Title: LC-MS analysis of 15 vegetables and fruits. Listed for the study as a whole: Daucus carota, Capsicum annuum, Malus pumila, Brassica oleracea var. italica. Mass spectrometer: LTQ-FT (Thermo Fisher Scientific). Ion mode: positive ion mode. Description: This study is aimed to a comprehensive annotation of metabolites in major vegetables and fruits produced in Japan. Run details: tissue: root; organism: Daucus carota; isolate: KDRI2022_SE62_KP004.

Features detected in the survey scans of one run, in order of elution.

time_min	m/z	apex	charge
9.79	167.013	9.8e4	-
10.72	651.796	1.2e5	-
10.88	548.687	4.0e5	-
10.88	464.726	3.8e5	-
10.88	296.803	3.7e5	-
10.88	632.649	3.6e5	-
10.88	550.686	2.3e5	-
10.88	466.725	2.0e5	-
10.88	616.675	1.3e5	-
10.88	700.635	1.2e5	-
10.88	448.752	1.0e5	-
10.94	716.610	2.9e5	-
10.94	634.647	2.7e5	-
10.94	800.573	2.3e5	-
10.94	718.608	2.2e5	-
10.94	802.572	2.2e5	-
10.94	884.533	1.5e5	-
10.94	870.557	9.4e4	-
11.02	748.636	1.1e5	-
11.07	526.757	2.7e5	-
11.07	610.719	2.5e5	-
11.07	442.796	2.2e5	-
11.07	862.606	2.1e5	-
11.07	864.603	1.8e5	-
11.07	780.640	1.7e5	-
11.07	358.834	1.6e5	-
11.07	948.562	1.1e5	-
11.07	528.756	9.9e4	-
11.07	787.625	9.4e4	-
11.07	1046.492	9.4e4	-
11.07	735.754	8.8e4	-
11.07	661.687	8.8e4	-
11.07	836.588	8.1e4	-
11.14	290.847	1.6e6	1
11.14	542.731	1.4e6	1
11.14	458.770	1.2e6	1
11.14	374.808	1.1e6	1
11.14	626.693	1.0e6	1
11.14	710.655	8.3e5	1
11.14	206.886	6.6e5	-
11.14	794.617	5.7e5	1
11.14	878.578	5.1e5	-
11.14	880.576	4.7e5	-
11.14	694.680	2.8e5	-
11.14	778.642	2.7e5	-
11.14	964.532	2.5e5	-
11.14	962.532	2.2e5	-
11.14	696.679	1.9e5	-
11.14	274.873	1.9e5	-
11.14	669.671	1.8e5	-
11.14	651.797	1.7e5	-
11.14	882.569	1.7e5	-
11.14	798.608	1.4e5	-
11.14	546.729	1.4e5	-
11.14	612.718	1.3e5	-
11.14	966.533	1.2e5	-
11.14	567.833	9.2e4	-
11.14	462.766	9.2e4	-
11.14	483.873	9.0e4	-
11.14	660.685	8.4e4	-
11.21	968.499	2.1e5	-
11.21	1052.463	1.7e5	-
11.21	672.651	1.1e5	-
11.21	756.617	1.1e5	-
11.21	399.912	1.0e5	-
11.26	970.495	1.4e5	-
11.38	175.119	1.4e6	-
11.38	613.698	2.5e5	-
11.38	671.961	1.3e5	-
11.57	265.114	3.1e6	-
11.67	393.126	1.1e5	-
11.72	677.018	3.2e5	-
11.72	675.747	3.1e5	-
11.72	674.482	1.7e5	-
11.72	748.642	1.7e5	-
11.72	959.673	1.3e5	-
11.72	967.420	1.1e5	-
11.72	615.788	1.1e5	-
11.72	839.170	9.8e4	-
11.77	147.076	9.3e5	-
11.77	614.737	2.6e5	-
11.77	750.203	2.5e5	-
11.77	612.645	2.3e5	-
11.77	843.095	2.1e5	-
11.77	964.820	1.8e5	-
11.77	610.568	1.4e5	-
11.77	751.769	8.2e4	-
11.81	293.145	4.2e6	1
11.81	330.142	3.0e5	-
11.81	184.073	2.3e5	-
11.81	747.089	2.0e5	-
11.81	367.138	1.9e5	-
11.81	585.282	1.6e5	-
11.86	1120.626	8.6e4	-
11.86	847.053	8.5e4	-
11.89	564.143	1.5e5	-
11.92	489.192	3.0e6	-
11.92	665.222	2.7e5	-
11.96	651.244	3.4e5	-
11.96	462.181	2.8e5	-
12.01	475.177	2.0e5	-
12.06	490.175	5.5e6	1
12.06	258.110	3.5e5	-
12.06	666.205	1.9e5	-
12.12	148.060	7.2e5	-
12.12	328.123	3.1e5	-
12.23	309.129	3.6e5	-
12.23	476.159	2.1e5	-
12.29	343.123	7.1e5	1
12.29	279.047	1.8e5	-
12.29	724.194	8.6e4	-
12.29	603.154	8.1e4	-
12.34	652.228	1.0e6	1
12.34	867.236	1.6e5	-
12.34	638.214	1.2e5	-
12.34	270.118	1.0e5	-
12.34	366.139	8.2e4	-
12.39	472.165	7.5e5	1
12.39	284.079	5.3e5	1
12.39	525.121	5.2e5	-
12.39	705.183	3.4e5	1
12.39	634.217	2.9e5	-
12.39	814.280	1.8e5	-
12.39	423.090	1.5e5	-
12.39	964.826	1.2e5	-
12.39	458.148	8.9e4	-
12.44	363.068	4.7e5	-
12.44	219.026	3.7e5	-
12.44	307.102	2.8e5	-
12.44	414.159	2.6e5	-
12.44	432.170	2.4e5	-
12.44	504.191	2.3e5	-
12.44	666.246	1.3e5	-
12.48	325.112	2.4e7	1
12.48	649.218	5.2e6	1
12.48	342.139	6.4e5	-
12.48	289.091	6.2e5	1
12.48	829.281	3.3e5	1
12.48	811.270	3.2e5	1
12.48	684.254	1.7e5	-
12.48	594.224	1.6e5	-
12.48	384.150	1.5e5	-
12.48	271.081	1.1e5	-
12.48	967.409	1.0e5	-
12.48	959.669	8.9e4	-
12.52	667.228	4.8e6	1
12.52	685.238	3.8e6	1
12.52	487.165	1.7e6	1
12.52	505.175	1.3e6	1
12.52	204.086	2.0e5	-
12.52	847.296	1.5e5	-
12.52	991.329	1.1e5	-
12.52	446.133	1.1e5	-
12.52	408.149	8.8e4	-
12.56	1009.340	9.7e4	-
12.56	464.142	9.1e4	-
12.59	638.209	9.3e4	-
12.59	545.133	8.9e4	-
12.63	1047.300	1.9e5	1
12.63	203.150	1.3e5	-
12.68	441.100	1.5e5	-
12.72	885.246	3.1e5	1
12.79	608.238	1.2e6	1
12.79	284.134	1.8e5	-
12.84	446.186	2.6e6	1
12.84	783.215	1.8e5	1
12.90	432.170	2.6e5	1
12.90	428.175	1.2e5	-
12.90	618.234	1.0e5	-
12.96	381.079	1.4e6	1
12.96	343.123	9.0e5	1
12.96	388.181	3.5e5	1
12.96	276.119	3.3e5	-
13.01	649.217	2.8e6	1
13.01	286.092	1.8e6	1
13.01	487.165	1.4e6	1
13.01	811.270	3.8e5	-
13.01	289.091	3.7e5	-
13.01	363.068	2.9e5	-
13.01	342.139	2.7e5	-
13.01	327.117	1.9e5	-
13.01	973.321	1.3e5	-
13.01	506.177	8.2e4	-
13.05	458.186	7.9e6	1
13.10	620.239	5.9e5	1
13.10	440.175	2.7e5	-
13.10	687.176	2.0e5	-
13.10	800.302	1.9e5	-
13.10	829.282	1.9e5	1
13.10	307.102	1.3e5	-
13.10	748.643	1.0e5	-
13.15	525.121	2.7e5	1
13.15	486.181	2.2e5	-
13.15	828.297	1.3e5	-
13.15	231.134	1.2e5	-
13.20	504.191	1.7e6	-
13.20	666.243	6.1e5	-
13.20	705.184	3.7e5	-
13.20	684.255	2.4e5	-
13.20	846.307	2.0e5	-
13.20	867.235	1.2e5	-
13.20	379.134	1.0e5	-
13.27	264.071	1.2e6	1
13.27	360.149	9.3e5	1
13.27	702.264	3.7e5	1
13.27	246.061	3.3e5	-
13.27	489.194	1.4e5	-
13.27	606.186	1.3e5	-
13.33	723.193	5.3e5	1
13.33	588.177	9.7e4	-
13.33	337.159	9.5e4	-
13.33	476.159	8.0e4	-
13.37	222.097	2.4e5	-
13.37	783.215	1.3e5	1
13.37	1047.300	1.3e5	1
13.41	685.238	1.4e6	1
13.41	543.131	1.2e6	1
13.41	522.202	7.2e5	1
13.41	885.246	1.4e5	1
13.41	864.318	1.3e5	1
13.41	1026.372	1.1e5	-
13.49	193.070	3.1e5	-
13.49	385.134	1.3e5	-
13.54	263.016	1.7e5	-
13.61	1028.381	8.2e4	-
13.73	517.223	2.1e6	1
13.73	349.207	2.0e6	-
13.73	175.107	1.5e6	1
13.73	272.087	2.3e5	-
13.78	238.038	4.7e5	-
13.85	742.205	4.2e6	-
13.85	679.276	3.6e6	1
13.85	543.131	8.5e5	1
13.85	522.202	7.2e5	-
13.85	193.070	2.3e5	-
13.85	652.225	8.5e4	-
13.91	291.129	5.1e5	-
13.91	1027.374	1.8e5	-
13.91	505.175	1.5e5	-
13.96	622.254	1.5e7	-
13.96	812.257	6.3e6	1
13.96	784.306	9.4e5	-
13.96	332.133	6.5e5	-
13.96	677.018	6.5e5	-
13.96	675.749	5.8e5	-
13.96	400.180	5.7e5	-
13.96	614.739	5.0e5	-
13.96	843.096	4.7e5	-
13.96	664.115	4.6e5	-
13.96	750.204	4.5e5	-
13.96	612.644	4.3e5	-
13.96	738.263	4.0e5	-
13.96	747.091	3.7e5	-
13.96	440.176	3.4e5	-
13.96	386.201	3.2e5	-
13.96	962.240	3.1e5	-
13.96	384.149	2.6e5	-
13.96	610.568	2.4e5	-
13.96	263.087	2.2e5	-
13.96	615.787	2.1e5	-
13.96	959.683	2.1e5	-
13.96	298.149	1.9e5	-
13.96	670.710	1.0e5	-
14.01	308.091	3.8e6	1
14.01	650.206	2.8e5	-
14.07	460.202	9.9e5	1
14.07	964.826	9.2e4	-
14.40	322.113	1.6e6	1
14.40	237.060	7.3e5	1
14.40	187.023	1.3e5	-
14.40	250.092	1.2e5	-
14.46	242.990	4.3e5	1
14.46	222.061	3.7e5	1
14.46	447.016	1.7e5	1
14.46	564.176	1.6e5	1
14.51	585.105	2.5e5	1
14.60	354.085	1.8e6	1
14.76	492.173	1.5e6	1
14.76	150.058	3.7e5	1
14.76	654.226	2.4e5	1
15.08	381.078	3.4e5	1
15.21	360.149	3.9e5	1
15.21	589.068	8.9e4	1
15.37	230.990	1.9e5	1
15.37	409.019	8.4e4	-
15.37	438.979	8.0e4	-
15.44	210.060	1.3e5	1
19.33	524.196	2.7e5	-
19.67	686.248	1.3e6	1
19.67	522.202	3.3e5	1
19.67	543.131	1.2e5	1
20.31	308.090	2.7e6	-
20.31	848.301	1.5e5	-
20.31	677.018	1.1e5	-
20.31	675.749	9.0e4	-
20.39	386.107	2.4e6	1
20.39	222.061	2.2e5	1
20.39	223.044	1.2e5	-
20.46	374.107	3.2e5	1
20.52	182.081	2.8e5	1
20.67	524.196	1.9e5	-
20.73	332.133	3.4e5	1
21.22	474.217	1.4e5	1
21.60	613.157	1.8e5	1
21.60	307.083	1.4e5	2
23.93	132.102	1.6e5	-
23.93	474.217	1.4e5	-
23.93	472.238	8.6e4	1
23.97	677.018	1.5e5	-
23.97	675.747	1.5e5	-
23.97	750.202	1.1e5	-
23.97	747.092	1.1e5	-
23.97	612.646	1.0e5	-
23.97	843.094	1.0e5	-
24.00	263.196	9.0e4	-
24.04	384.222	9.4e4	-
24.08	398.201	9.3e4	-
24.63	182.081	1.2e6	1
24.63	363.154	2.6e5	1
24.63	524.196	1.3e5	1
24.63	223.107	1.1e5	-
24.63	369.128	9.9e4	-
24.92	132.102	1.5e5	-
24.92	675.748	1.5e5	-
24.92	614.739	1.3e5	-
24.92	612.644	1.1e5	-
24.92	747.088	1.0e5	-
24.92	173.128	1.0e5	-
24.92	474.216	8.6e4	-
24.92	843.092	8.2e4	-
24.97	384.222	8.4e4	-
25.05	268.103	1.0e5	-
25.34	538.126	1.8e5	1
25.49	358.170	9.9e4	-
25.89	476.121	8.4e5	1
26.39	418.134	9.3e4	-
26.75	538.127	3.2e5	-
26.75	905.254	2.7e5	1
26.83	385.170	1.1e5	1
27.01	476.121	6.8e5	1
27.10	743.202	1.3e5	1
27.19	478.137	4.9e5	1
27.19	1485.396	1.4e5	1
27.78	1323.344	4.0e5	1
27.95	478.136	3.4e5	1
28.84	905.253	1.4e5	1
29.15	289.091	2.9e5	1
29.22	454.170	5.6e5	1
29.32	586.211	1.1e6	1
29.36	166.086	2.1e6	1
29.36	207.112	7.0e5	1
29.36	675.748	2.3e5	-
29.36	614.738	2.1e5	-
29.36	677.021	2.1e5	-
29.36	910.292	2.0e5	-
29.36	750.203	1.9e5	-
29.36	613.696	1.8e5	-
29.36	331.165	1.5e5	-
29.36	612.644	1.5e5	-
29.36	843.094	1.5e5	-
29.36	962.241	1.5e5	-
29.36	964.824	1.4e5	-
29.36	748.639	1.4e5	-
29.36	959.670	1.1e5	-
29.36	967.415	1.0e5	-
29.36	714.230	1.0e5	-
29.41	741.214	3.4e5	1
29.41	578.243	2.3e5	-
29.41	547.247	2.0e5	-
29.47	427.170	1.2e5	-
29.60	421.133	5.1e5	1
29.60	459.089	1.4e5	-
29.60	443.115	1.2e5	-
29.79	743.202	9.7e4	1
29.89	745.216	1.2e5	1
29.89	905.254	8.4e4	-
30.42	220.118	3.2e5	1
30.42	1323.345	2.5e5	1
30.65	316.084	1.4e5	1
30.73	905.254	1.5e5	1
30.73	1031.265	8.1e4	1
30.81	837.034	2.0e5	3
30.89	743.202	3.3e5	1
31.09	1161.292	7.3e5	1
31.09	871.261	2.9e5	1
31.25	923.244	2.8e6	1
31.25	517.154	1.2e5	1
31.35	1085.298	1.4e5	1
31.44	553.184	2.7e5	2
31.54	905.254	1.1e6	1
31.98	743.500	8.3e4	-
32.02	743.202	5.5e7	1
32.02	741.189	3.2e5	-
32.02	675.750	1.5e5	-
32.02	677.022	1.4e5	-
32.02	742.946	1.3e5	-
32.02	843.097	1.3e5	-
32.02	742.175	1.2e5	2
32.02	747.082	1.1e5	-
32.02	742.893	1.0e5	-
